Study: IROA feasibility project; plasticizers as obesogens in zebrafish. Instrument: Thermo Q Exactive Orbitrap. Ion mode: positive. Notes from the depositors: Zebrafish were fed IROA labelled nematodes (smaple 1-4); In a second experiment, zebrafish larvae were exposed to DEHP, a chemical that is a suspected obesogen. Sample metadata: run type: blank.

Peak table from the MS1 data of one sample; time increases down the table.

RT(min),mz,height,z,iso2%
3.99,82.022,1.8e4,-,-
4.01,115.039,1.8e4,-,-
4.05,118.942,3.9e4,-,-
4.05,125.965,1.8e4,-,-
4.08,103.061,1.7e4,-,-
4.10,102.535,2.6e4,-,-
4.11,79.520,6.7e4,-,-
4.11,103.061,1.9e4,-,-
4.12,93.015,1.8e4,-,-
4.13,106.963,1.8e4,-,-
4.14,125.979,1.6e4,-,-
4.16,76.039,4.9e4,-,-
4.19,256.908,1.8e4,-,-
4.21,113.023,2.4e4,-,-
4.22,102.535,2.2e4,-,-
4.23,103.061,1.7e4,-,-
4.24,102.535,2.6e4,-,-
4.24,82.022,1.8e4,-,-
4.25,136.931,3.0e4,-,-
4.26,138.986,1.0e5,-,-
4.26,173.078,2.2e4,-,-
4.29,116.027,1.9e4,-,-
4.29,142.959,2.2e4,-,-
4.30,125.965,2.0e4,-,-
4.31,218.958,1.7e4,-,-
4.37,102.535,2.6e4,-,-
4.37,103.061,1.7e4,-,-
4.39,134.986,3.3e4,-,-
4.40,102.535,2.0e4,-,-
4.40,125.003,5.8e4,-,-
4.42,142.958,2.0e4,-,-
4.43,125.965,2.3e4,-,-
4.43,83.085,1.7e4,-,-
4.44,102.535,2.6e4,-,-
4.47,99.003,7.1e4,-,-
4.47,102.535,2.3e4,-,-
4.48,106.992,5.1e4,-,-
4.49,142.959,2.1e4,-,-
4.51,70.514,2.2e4,-,-
4.51,203.959,2.1e4,-,-
4.52,102.535,2.7e4,-,-
4.53,82.022,1.6e4,-,-
4.54,102.535,2.7e4,-,-
4.57,103.061,1.9e4,-,-
4.57,228.913,2.2e4,-,-
4.60,194.943,2.3e4,-,-
4.61,90.504,2.9e4,-,-
4.62,103.061,1.8e4,-,-
4.62,81.014,4.4e4,-,-
4.62,89.021,2.0e4,-,-
4.63,102.535,2.7e4,-,-
4.63,142.959,2.1e4,-,-
4.63,82.022,1.9e4,-,-
4.64,103.526,1.8e4,-,-
4.65,97.008,4.7e4,-,-
4.67,141.978,1.4e5,-,-
4.68,160.973,4.6e4,-,-
4.68,156.014,1.8e4,-,-
4.70,142.959,2.2e4,-,-
4.71,172.951,2.2e4,-,-
4.71,98.955,2.6e4,-,-
4.72,76.039,4.8e4,-,-
4.72,126.998,4.7e4,-,-
4.72,102.535,2.7e4,-,-
4.75,140.982,8.0e4,-,-
4.75,82.022,1.9e4,-,-
4.75,70.514,1.7e4,-,-
4.77,144.961,3.4e4,-,-
4.77,190.963,1.7e4,-,-
4.79,92.010,3.5e4,-,-
4.79,80.016,1.9e4,-,-
4.81,159.138,1.9e4,-,-
4.82,79.520,7.5e4,-,-
4.83,88.076,1.3e5,-,-
4.84,125.965,1.8e4,-,-
4.85,81.014,4.8e4,-,-
4.86,118.963,1.9e4,-,-
4.87,82.022,2.0e4,-,-
4.89,93.016,3.5e4,-,-
4.89,102.021,3.3e4,-,-
4.89,102.535,3.2e4,-,-
4.89,104.523,2.2e4,-,-
4.91,146.960,2.1e4,-,-
4.91,179.493,1.8e4,-,-
4.92,166.986,8.0e4,-,-
4.92,215.982,2.1e4,-,-
4.93,102.518,4.8e4,-,-
4.94,138.991,2.4e4,-,-
4.94,125.965,1.7e4,-,-
4.95,102.535,2.0e4,-,-
4.98,121.072,1.0e5,-,-
4.98,86.993,2.5e4,-,-
4.98,149.940,2.1e4,-,-
4.99,164.970,2.5e4,-,-
5.00,123.044,7.4e4,-,-
5.04,88.952,2.1e4,-,-
5.05,105.003,5.3e4,-,-
5.05,102.535,2.4e4,-,-
5.05,99.526,1.8e4,-,-
5.06,143.054,3.5e4,-,-
5.06,115.039,1.8e4,-,-
5.06,200.947,2.3e4,-,-
5.07,102.535,2.6e4,-,-
5.08,104.519,2.0e4,-,-
5.11,102.535,2.3e4,-,-
5.12,82.022,1.9e4,-,-
5.12,200.972,7.5e4,-,-
5.13,102.535,2.0e4,-,-
5.14,88.076,1.3e5,-,-
5.14,103.061,1.8e4,-,-
5.14,90.504,1.8e4,-,-
5.14,160.964,1.7e4,-,-
5.17,152.997,3.2e4,-,-
5.17,125.965,1.6e4,-,-
5.19,97.028,7.0e4,-,-
5.20,158.972,3.0e4,-,-
5.24,142.958,2.1e4,-,-
5.25,102.535,2.6e4,-,-
5.25,115.970,2.1e4,-,-
5.25,99.526,1.8e4,-,-
5.25,132.998,1.7e4,-,-
5.25,117.966,1.6e4,-,-
5.27,174.025,2.0e4,-,-
5.27,192.965,1.9e4,-,-
5.30,76.039,5.2e4,-,-
5.32,70.514,1.8e4,-,-
5.36,117.980,1.7e4,-,-
5.41,142.962,4.1e4,-,-
5.43,135.945,3.3e4,-,-
5.43,90.504,2.2e4,-,-
5.44,88.076,1.3e5,-,-
5.47,103.061,1.8e4,-,-
5.54,142.962,4.5e4,-,-
5.54,85.028,3.3e4,-,-
5.54,101.034,2.9e4,-,-
5.54,142.990,2.2e4,-,-
5.55,102.535,3.0e4,-,-
5.58,97.028,5.3e4,-,-
5.61,103.061,1.9e4,-,-
5.61,82.537,9.6e4,-,-
5.63,142.958,1.8e4,-,-
5.67,79.520,7.6e4,-,-
5.67,82.022,2.4e4,-,-
5.68,126.027,4.9e4,-,-
5.69,142.959,1.7e4,-,-
5.71,70.514,2.4e4,-,-
5.72,153.033,2.5e4,-,-
5.76,83.037,3.1e4,-,-
5.76,99.558,2.6e4,-,-
5.77,88.521,5.5e4,-,-
5.77,79.516,2.0e4,-,-
5.80,103.061,2.0e4,-,-
5.81,90.977,8.3e4,-,-
5.81,82.022,3.2e4,-,-
5.82,129.051,4.8e4,-,-
5.82,116.107,1.6e4,-,-
5.84,70.514,2.3e4,-,-
5.84,103.061,1.8e4,-,-
5.84,106.050,1.7e4,-,-
5.85,211.002,5.6e4,-,-
5.86,99.505,2.8e4,-,-
5.86,81.014,4.9e4,-,-
5.86,181.987,2.2e4,-,-
5.86,152.036,1.9e4,-,-
5.87,134.045,1.2e5,-,-
5.87,70.514,2.2e4,-,-
5.88,88.076,1.3e5,-,-
5.88,107.033,3.7e4,-,-
5.90,99.556,2.8e4,-,-
5.90,88.076,1.4e5,-,-
5.90,132.066,1.7e4,-,-
5.91,100.533,2.6e4,-,-
5.92,99.526,2.7e4,-,-
5.92,92.024,1.9e4,-,-
5.94,70.514,2.7e4,-,-
5.96,83.037,5.3e4,-,-
5.98,105.531,1.8e4,-,-
5.98,224.127,4.7e4,1,-
5.98,91.058,2.1e4,-,-
6.00,100.014,1.6e4,-,-
6.01,125.964,1.6e4,-,-
6.02,88.076,1.4e5,-,-
6.03,84.081,5.1e4,-,-
6.03,190.979,1.8e4,-,-
6.04,82.022,3.7e4,-,-
6.05,83.021,1.2e5,-,-
6.06,70.514,2.7e4,-,-
6.07,162.002,5.9e4,-,-
6.07,82.022,3.4e4,-,-
6.07,111.968,2.1e4,-,-
6.07,77.998,4.4e4,-,-
6.08,75.055,4.6e4,-,-
6.08,90.503,4.7e4,-,-
6.09,157.083,7.8e4,-,-
6.09,103.061,2.0e4,-,-
6.11,142.989,1.6e4,-,-
6.12,77.998,4.6e4,-,-
6.13,82.022,4.4e4,-,-
6.14,93.024,1.7e4,-,-
6.14,103.061,2.2e4,-,-
